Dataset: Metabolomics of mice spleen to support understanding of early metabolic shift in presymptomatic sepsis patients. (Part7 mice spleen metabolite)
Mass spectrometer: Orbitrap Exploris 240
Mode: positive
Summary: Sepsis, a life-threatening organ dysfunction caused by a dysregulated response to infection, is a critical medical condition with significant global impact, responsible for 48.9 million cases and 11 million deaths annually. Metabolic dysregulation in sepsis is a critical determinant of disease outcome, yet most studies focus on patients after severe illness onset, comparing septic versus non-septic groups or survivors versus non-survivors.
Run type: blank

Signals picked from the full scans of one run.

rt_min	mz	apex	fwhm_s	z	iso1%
13.28	343.296	6.2e4	30	-	-
13.28	732.553	6.1e4	9	-	-
13.28	385.638	5.7e4	5	-	-
13.28	73.969	5.5e4	6	-	-
13.28	593.442	5.2e4	7	-	-
13.29	540.447	2.9e5	11	-	-
13.29	185.154	8.9e4	10	-	-
13.29	287.269	7.6e4	23	-	-
13.29	543.842	7.5e4	20	-	-
13.29	601.374	7.4e4	12	-	-
13.29	431.777	7.3e4	5	-	-
13.29	148.977	7.1e4	8	-	-
13.29	256.300	5.8e4	8	-	-
13.29	595.371	5.8e4	5	-	-
13.29	469.329	5.7e4	14	-	-
13.31	502.839	4.5e4	5	-	-
13.32	477.301	9.9e4	74	-	-
13.32	804.490	7.8e4	10	-	-
13.32	127.075	6.5e4	9	-	-
13.32	207.159	6.5e4	20	-	-
13.33	541.450	9.6e4	9	-	-
13.33	656.495	7.6e4	7	-	-
13.33	579.361	6.9e4	17	-	-
13.33	347.125	6.8e4	19	-	-
13.33	244.227	6.7e4	14	-	-
13.33	184.133	6.3e4	7	-	-
13.33	614.572	6.3e4	13	-	-
13.33	513.416	6.0e4	7	-	-
13.33	552.483	5.6e4	11	-	-
13.34	369.384	6.4e4	16	-	-
13.34	318.264	5.9e4	5	-	-
13.34	196.126	5.7e4	4	-	-
13.35	434.852	8.9e4	97	-	-
13.35	119.086	6.5e4	11	-	-
13.37	193.122	7.3e4	21	-	-
13.37	573.358	7.0e4	7	-	-
13.37	326.147	5.3e4	8	-	-
13.37	180.102	5.0e4	7	-	-
13.38	496.421	2.8e5	11	1	30
13.38	190.988	6.4e4	13	-	-
